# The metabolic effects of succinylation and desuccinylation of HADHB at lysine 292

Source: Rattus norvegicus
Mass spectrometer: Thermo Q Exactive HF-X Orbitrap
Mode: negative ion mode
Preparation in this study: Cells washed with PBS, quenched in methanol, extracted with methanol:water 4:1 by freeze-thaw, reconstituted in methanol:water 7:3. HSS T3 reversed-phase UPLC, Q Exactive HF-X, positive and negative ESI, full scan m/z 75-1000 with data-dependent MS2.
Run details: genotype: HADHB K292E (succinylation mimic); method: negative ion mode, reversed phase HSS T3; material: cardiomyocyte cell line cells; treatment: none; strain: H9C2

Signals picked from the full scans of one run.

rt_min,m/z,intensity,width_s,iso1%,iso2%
1.81,155.0451,5.8e5,8,-,-
1.82,125.0345,3.4e6,9,-,-
1.82,278.1134,8.7e5,10,-,-
1.82,355.0546,7.2e5,7,-,-
1.82,191.0553,6.0e5,36,-,-
1.82,154.0614,5.5e5,27,-,-
1.83,317.0987,1.5e6,7,-,-
1.83,279.0564,7.2e5,10,-,-
1.83,410.0807,6.5e5,20,-,-
1.83,463.9984,5.6e5,12,-,-
1.83,115.0582,5.3e5,10,-,-
1.85,277.0598,2.6e6,7,-,-
1.85,90.0266,2.0e6,45,-,-
1.85,99.0078,1.8e6,137,-,-
1.85,576.9062,1.1e6,25,-,-
1.85,231.0441,9.4e5,31,-,-
1.86,241.0820,1.4e6,7,-,-
1.86,298.9306,8.8e5,23,-,-
1.86,618.9217,8.8e5,27,-,-
1.86,280.9786,8.2e5,12,-,-
1.87,96.9755,1.4e6,4,-,-
1.88,377.0330,5.9e5,26,-,-
1.88,211.1329,5.3e5,12,-,-
1.90,259.0208,4.8e5,6,-,-
1.91,109.0395,2.5e6,4,-,-
1.91,86.0235,1.4e6,25,-,-
1.91,102.0186,1.3e6,66,-,-
1.91,85.0032,1.2e6,3,-,-
1.91,92.0242,1.1e6,4,-,-
1.91,82.0286,8.0e5,13,-,-
1.91,136.0505,6.8e5,13,-,-
1.91,152.0454,6.6e5,4,-,-
1.91,183.0041,6.5e5,15,-,-
1.91,91.0288,5.8e5,18,-,-
1.91,284.4531,5.7e5,13,-,-
1.91,197.8073,4.6e5,10,-,-
1.91,328.8034,4.5e5,7,-,-
1.92,527.9701,3.0e6,37,-,-
1.92,97.0396,1.1e6,4,-,-
1.92,137.0715,7.7e5,17,-,-
1.92,387.0263,7.2e5,18,-,-
1.92,213.1858,4.9e5,5,-,-
1.93,131.0338,2.4e6,81,-,-
1.93,165.0181,2.1e6,12,-,-
1.93,282.9568,1.7e6,12,-,-
1.93,301.0699,1.4e6,7,-,-
1.93,199.0585,8.4e5,13,-,-
1.93,177.0398,6.0e5,12,-,-
1.93,347.0959,5.6e5,3,-,-
1.93,507.9912,5.5e5,14,-,-
1.93,196.0473,4.6e5,6,-,-
1.95,113.0234,2.7e6,286,-,-
1.95,547.9577,2.0e6,44,-,-
1.95,305.0224,2.0e6,25,-,-
1.95,96.9756,1.6e6,16,-,-
1.95,558.9007,1.5e6,58,-,-
1.95,364.9594,4.8e5,6,-,-
1.96,567.9168,1.7e6,27,-,-
1.96,258.9132,1.1e6,11,-,-
1.96,232.0643,4.8e5,13,-,-
1.97,283.4540,3.7e6,55,29,-
1.97,394.0734,2.6e6,11,16,-
1.97,495.1022,2.5e6,10,42,-
1.97,308.9573,2.4e6,40,-,-
1.97,352.0636,1.5e6,10,-,-
1.97,96.9781,1.0e6,12,-,-
1.97,327.9347,7.6e5,8,-,-
1.97,259.1300,6.2e5,9,-,-
1.97,625.9483,5.9e5,22,-,-
1.97,450.2481,5.8e5,4,-,-
1.97,154.9191,5.2e5,10,-,-
1.97,153.0219,4.8e5,5,-,-
1.98,144.0291,5.0e5,21,-,-
1.98,118.0397,4.9e5,7,-,-
2.01,686.1384,3.0e6,8,31,-
2.01,398.0164,9.3e5,9,-,-
2.01,464.1130,5.7e5,8,-,-
2.01,136.0987,5.2e5,15,-,-
2.02,458.0200,2.0e6,9,-,-
2.02,218.1272,2.0e6,7,-,-
2.02,144.1018,1.7e6,8,-,-
2.02,342.5662,1.5e6,11,-,-
2.02,405.1647,1.3e6,4,-,-
2.02,334.0203,1.3e6,10,-,-
2.02,215.9816,1.3e6,30,-,-
2.02,282.4558,7.4e5,21,-,-
2.02,284.4534,6.6e5,10,-,-
2.02,279.0617,6.6e5,7,-,-
2.02,154.0862,6.2e5,16,-,-
2.02,355.0827,6.2e5,11,-,-
2.02,165.0310,5.8e5,7,-,-
2.03,436.0388,1.4e6,8,-,-
2.03,301.1087,1.4e6,10,-,-
2.03,139.0392,6.2e5,6,-,-
2.03,384.0041,5.6e5,4,-,-
2.03,455.9767,5.6e5,8,-,-
2.03,162.8928,5.4e5,15,-,-
2.04,517.1537,8.5e5,6,-,-
2.04,458.1776,6.5e5,4,-,-
2.04,97.9727,4.7e5,7,-,-
2.06,437.2144,5.1e6,7,24,-
2.06,278.0580,4.5e6,9,-,-
2.06,459.1955,3.6e6,6,-,-
2.06,396.0208,2.8e6,8,-,-
2.06,240.0843,1.3e6,8,-,-
2.06,330.1164,1.2e6,7,-,-
2.06,322.0883,9.7e5,9,-,-
2.06,374.0406,7.9e5,8,-,-
2.06,180.9890,5.9e5,13,-,-
2.06,111.0439,5.2e5,27,-,-
2.07,506.9911,2.0e6,37,-,-
2.07,382.1086,1.5e6,7,-,-
2.07,358.0645,1.3e6,7,-,-
2.07,336.0180,8.7e5,9,-,-
2.07,420.0649,8.1e5,9,-,-
2.07,579.1516,7.8e5,6,-,-
2.07,453.9795,6.5e5,10,-,-
2.07,184.8856,6.5e5,18,-,-
2.07,108.0444,6.1e5,18,-,-
2.07,281.0992,6.0e5,7,-,-
2.07,101.0194,5.6e5,7,-,-
2.07,318.0285,4.8e5,10,-,-
2.08,549.9529,7.5e5,32,-,-
2.08,303.0819,6.7e5,16,-,-
2.08,180.0413,6.3e5,10,-,-
2.08,252.9052,5.3e5,7,-,-
2.09,97.0397,1.4e6,6,-,-
2.09,113.0344,8.2e5,18,-,-
2.09,327.9347,5.4e5,8,-,-
2.09,157.0607,5.1e5,4,-,-
2.09,266.0875,4.9e5,7,-,-
2.09,184.0608,4.8e5,17,-,-
2.09,115.0582,4.6e5,7,-,-
2.11,576.9063,8.3e5,19,-,-
2.11,82.0288,6.1e5,6,-,-
2.11,243.0818,5.0e5,5,-,-
2.11,127.0003,4.8e5,17,-,-
2.12,507.9912,4.7e5,7,-,-
2.13,106.0398,2.3e6,8,-,-
2.13,89.9948,8.6e5,10,-,-
2.13,107.0242,8.5e5,16,-,-
2.13,141.0288,6.5e5,40,-,-
2.13,240.4842,6.3e5,9,-,-
2.13,143.0203,5.9e5,28,-,-
2.13,140.0456,5.0e5,5,-,-
2.13,126.0299,4.8e5,14,-,-
2.13,532.2018,4.5e5,6,-,-
2.14,463.9973,4.6e5,5,-,-
2.16,176.0376,1.5e6,15,-,-
2.16,579.0244,7.6e5,14,-,-
2.16,177.0398,6.9e5,57,-,-
2.16,565.2379,4.6e5,3,-,-
2.16,139.0390,4.5e5,7,-,-
2.16,245.1140,4.5e5,10,-,-
2.17,252.4900,3.2e6,45,18,-
2.17,197.0486,2.2e6,15,-,-
2.17,390.1336,1.9e6,10,-,-
2.17,356.6428,1.0e6,5,-,-
2.17,158.1258,5.1e5,8,-,-
2.18,714.2970,1.8e6,5,-,-
2.18,180.0153,1.7e6,7,-,-
2.18,470.1403,9.6e5,5,-,-
2.18,132.0476,9.1e5,10,-,-
2.19,179.0379,6.0e6,16,-,-
2.19,225.9944,1.9e6,10,-,-
2.19,143.0341,1.6e6,175,-,-
2.19,151.0388,6.3e5,12,-,-
2.21,372.1188,1.3e6,9,-,-
2.21,504.9448,8.4e5,9,-,-
2.21,155.0454,8.0e5,12,-,-
2.22,563.2954,6.9e5,3,-,-
2.22,80.9643,6.7e5,9,-,-
2.22,383.5056,6.1e5,6,-,-
2.23,348.0742,8.3e5,8,-,-
2.23,449.2063,7.5e5,5,-,-
2.23,535.8716,7.4e5,39,-,-
2.23,320.1270,7.2e5,9,-,-
2.23,410.0736,7.0e5,9,-,-
2.23,312.0982,6.7e5,5,-,-
2.23,308.1382,6.3e5,4,-,-
2.23,240.1027,5.9e5,3,-,-
2.23,99.0188,4.8e5,20,-,-
2.24,386.0319,2.2e6,8,-,-
2.24,324.0296,1.2e6,6,-,-
2.24,282.9663,1.0e6,13,-,-
2.24,227.1400,7.9e5,11,-,-
2.24,224.1081,7.4e5,5,-,-
2.24,426.0546,6.6e5,8,-,-
2.24,173.1171,5.4e5,47,-,-
2.26,121.0808,5.9e6,5,-,-
2.26,146.0902,2.7e6,5,-,-
2.26,230.0955,2.1e6,8,-,-
2.26,497.1726,1.6e6,6,-,-
2.26,438.2086,1.3e6,5,-,-
2.26,147.0963,1.1e6,5,-,-
2.26,448.0314,1.1e6,6,-,-
2.26,416.2293,1.1e6,3,-,-
2.26,559.1775,9.7e5,4,-,-
2.26,665.2855,9.6e5,5,-,-
2.26,243.0835,8.9e5,5,-,-
2.26,305.0838,7.1e5,7,-,-
2.26,516.1892,7.0e5,7,-,-
2.26,282.0468,5.9e5,8,-,-
2.26,155.0340,5.5e5,47,-,-
2.26,206.1005,5.4e5,5,-,-
2.26,173.0448,5.2e5,10,-,-
2.26,327.0662,5.0e5,5,-,-
2.26,762.9898,4.8e5,5,-,-
2.27,142.0648,2.4e6,5,-,-
2.27,492.1430,1.8e6,6,-,-
2.27,554.1441,1.3e6,5,-,-
2.27,433.1801,7.9e5,3,-,-
2.27,145.0860,7.8e5,41,-,-
2.27,289.1102,7.5e5,10,-,-
2.27,123.0078,7.5e5,107,-,-
2.27,227.1031,7.2e5,8,-,-
2.27,194.9365,6.0e5,16,-,-
2.27,270.9432,5.8e5,6,-,-
2.27,130.0647,5.5e5,7,-,-
2.28,301.0582,5.7e6,5,19,-
2.28,429.1560,3.9e6,5,24,-
2.28,407.1746,2.6e6,5,23,-
2.28,225.0637,1.7e6,11,-,-
2.28,265.0654,1.1e6,7,-,-
2.28,318.9978,9.1e5,8,-,-
2.28,326.0273,8.2e5,11,-,-
2.28,159.0917,7.9e5,7,-,-
2.28,367.0869,7.8e5,9,-,-
2.28,130.0807,6.5e5,7,-,-
2.29,380.9978,1.7e6,5,-,-
2.29,174.0221,1.1e6,9,-,-
2.29,402.1224,7.3e5,9,-,-
2.29,504.9387,6.5e5,5,-,-
2.29,219.0762,5.6e5,7,-,-
2.31,392.1201,1.5e6,28,-,-
2.31,320.9958,9.9e5,3,-,-
2.31,382.9963,7.9e5,4,-,-
2.31,388.0285,5.0e5,8,-,-
2.31,272.4414,4.7e5,16,-,-
2.32,119.9459,9.7e5,76,-,-
2.32,472.2764,6.4e5,4,-,-
2.32,122.0315,5.3e5,39,-,-
2.32,149.0762,5.2e5,14,-,-
2.32,136.0987,5.1e5,19,-,-
2.33,229.1546,2.7e6,7,-,-
2.33,504.9448,9.2e5,27,-,-
2.33,399.2344,8.2e5,4,-,-
2.33,240.4842,6.9e5,10,-,-
2.33,270.8448,6.3e5,8,-,-
2.34,408.0897,2.9e6,7,20,-
2.34,424.1036,1.1e6,7,-,-
2.34,431.1321,4.8e5,3,-,-
2.36,183.0029,1.5e6,7,-,-
2.36,298.0058,1.3e6,8,-,-
2.36,429.1340,1.2e6,4,-,-
2.36,294.1219,9.5e5,3,-,-
2.36,163.0388,5.6e5,10,-,-
2.36,238.0033,4.7e5,5,-,-
2.37,317.9922,5.2e6,4,-,-
2.37,234.0081,4.4e6,6,-,-
2.37,296.0084,4.1e6,5,-,-
2.37,174.0585,3.3e6,5,18,-
2.37,236.0056,2.9e6,6,-,-
2.37,419.0525,2.6e6,4,-,-
2.37,421.0515,2.0e6,4,-,-
2.37,362.0392,1.2e6,8,-,-
2.37,397.0717,9.9e5,4,-,-
2.37,259.9854,9.2e5,4,-,-
2.37,375.9498,9.2e5,5,-,-
2.37,204.0424,7.2e5,4,-,-
2.37,407.1519,6.2e5,4,-,-
2.37,310.0461,6.0e5,7,-,-
2.37,162.0481,5.3e5,5,-,-
2.38,145.0496,4.1e6,42,-,-
2.38,181.0053,3.5e6,5,-,-
2.38,162.0546,2.3e6,6,-,-
2.38,319.9887,1.6e6,7,-,-
2.38,543.3125,1.1e6,4,-,-
2.38,149.0458,1.0e6,171,-,-
2.38,377.9460,7.5e5,3,-,-
2.38,100.0029,5.5e5,26,-,-
2.38,399.9927,5.4e5,4,-,-
2.38,139.0391,5.0e5,7,-,-
2.38,133.0494,4.9e5,7,-,-
2.38,143.0203,4.7e5,20,-,-
2.39,342.5660,2.0e6,10,-,-
2.39,414.5892,1.2e6,11,-,-
2.39,106.9796,9.2e5,25,-,-
2.39,350.0763,7.0e5,5,-,-
2.39,337.9941,6.2e5,4,-,-
2.39,579.0244,5.9e5,4,-,-
2.39,552.6767,5.5e5,5,-,-
2.39,576.9063,5.0e5,14,-,-
2.41,259.1299,4.2e6,11,-,-
2.41,503.6908,3.4e6,5,48,-
2.41,363.5717,2.7e6,8,-,-
2.41,524.9289,1.4e6,27,-,-
2.41,541.6857,1.4e6,3,-,-
2.41,319.0968,1.4e6,8,-,-
2.41,154.9182,6.2e5,20,-,-
2.41,239.0082,5.8e5,8,-,-
2.42,482.9600,2.2e6,28,-,-
2.42,986.4112,1.2e6,6,-,-
2.42,128.0165,9.8e5,13,-,-
2.42,187.0607,7.1e5,45,-,-
2.42,162.8927,5.7e5,106,-,-
2.42,141.0910,4.7e5,5,-,-
2.43,728.1558,3.2e6,8,38,-
2.43,316.4210,8.3e5,6,-,-
2.43,343.0678,7.4e5,5,-,-
2.43,148.0427,7.1e5,30,-,-
2.43,227.0303,5.0e5,6,-,-
2.44,129.0634,4.1e6,9,-,-
2.44,217.0640,3.8e6,5,-,-
2.44,240.9768,2.7e6,45,-,-
2.44,129.0429,2.7e6,6,-,-
2.44,364.0738,1.0e6,5,-,-
2.44,569.7734,1.0e6,4,-,-
2.44,183.0771,8.4e5,7,-,-
2.44,498.1708,7.2e5,5,-,-
2.44,92.9235,5.8e5,11,-,-
2.46,899.3754,6.1e6,5,39,16
2.46,271.9395,3.6e6,28,-,-
2.46,921.3537,1.6e6,5,48,-
2.46,119.0380,6.3e5,14,-,-
2.46,344.9784,6.2e5,11,-,-
2.46,331.0191,5.8e5,20,-,-
2.46,144.9908,5.5e5,28,-,-
2.46,306.9732,4.7e5,4,-,-
2.47,460.1743,1.8e6,6,39,-
2.47,151.0388,6.8e5,7,-,-
2.48,440.1306,4.4e6,6,25,-
2.48,297.4431,3.2e6,60,-,-
2.48,462.1146,1.1e6,6,-,-
2.48,507.1565,6.8e5,8,-,-
2.49,83.0240,5.7e6,4,-,-
2.49,190.0531,2.9e6,9,23,-
2.49,370.5796,1.2e6,13,-,-
2.49,258.9133,8.8e5,27,-,-
2.49,787.3958,6.2e5,4,-,-
2.49,113.0346,6.1e5,4,-,-
2.49,156.0659,5.8e5,29,-,-
2.51,158.0811,1.8e6,15,-,-
2.51,168.0189,7.1e5,6,-,-
2.51,273.1445,6.7e5,8,-,-
2.51,169.0163,6.1e5,5,-,-
2.52,227.0417,3.7e6,7,-,-
2.52,382.5502,3.4e6,21,-,-
2.52,171.0116,2.9e6,7,-,-
2.52,202.9956,1.8e6,6,-,-
2.52,96.9756,1.4e6,51,-,-
2.52,149.0088,1.2e6,6,-,-
2.52,204.9931,7.1e5,9,-,-
2.52,197.8070,6.3e5,7,-,-
2.52,213.1858,6.2e5,10,-,-
2.52,246.0792,5.7e5,4,-,-
2.53,127.0388,2.3e6,29,-,-
2.53,595.8898,5.8e5,13,-,-
2.53,139.0392,5.7e5,5,-,-
2.53,163.0755,5.2e5,15,-,-
2.53,115.0581,4.9e5,6,-,-
2.54,305.0224,1.5e6,52,-,-
2.54,786.1520,5.7e5,7,-,-
2.54,544.8862,5.5e5,13,-,-
2.54,169.0497,5.2e5,59,-,-
2.56,529.1832,7.4e5,3,-,-
2.56,272.4406,7.1e5,14,-,-
2.56,806.1299,5.7e5,5,-,-
2.56,387.0255,5.1e5,8,-,-
2.56,170.9012,4.8e5,53,-,-
2.57,131.0705,2.6e6,25,-,-
2.57,96.9767,1.2e6,11,-,-
2.57,405.2134,1.1e6,6,-,-
2.57,83.0491,7.7e5,11,-,-
2.57,293.1133,7.4e5,6,-,-
2.57,116.0419,4.9e5,8,-,-
2.57,160.8917,4.5e5,11,-,-
2.58,784.1459,3.7e6,8,37,-
2.58,535.0838,1.7e6,23,45,-
2.58,150.8856,8.1e5,26,-,-
2.58,562.2348,7.8e5,4,-,-
2.58,252.0876,7.8e5,8,-,-
2.58,270.8450,7.4e5,15,-,-
2.58,293.0620,7.0e5,11,-,-
2.58,252.9054,5.0e5,5,-,-
2.58,521.9849,4.9e5,11,-,-
2.59,160.8413,3.3e6,66,-,-
2.59,162.8382,2.8e6,65,-,-
2.59,391.5706,2.6e6,8,37,-
2.59,383.0512,1.2e6,17,-,-
2.59,85.0648,1.1e6,7,-,-
2.59,452.1161,7.7e5,6,-,-
2.59,298.9307,7.6e5,32,-,-
2.59,448.0025,7.5e5,32,-,-
2.61,187.0138,4.1e6,10,-,-
2.61,209.9892,1.9e6,10,-,-
2.61,189.0108,1.5e6,6,-,-
2.61,391.0635,1.3e6,5,-,-
2.61,236.9309,1.0e6,42,-,-
2.61,227.0308,9.1e5,4,-,-
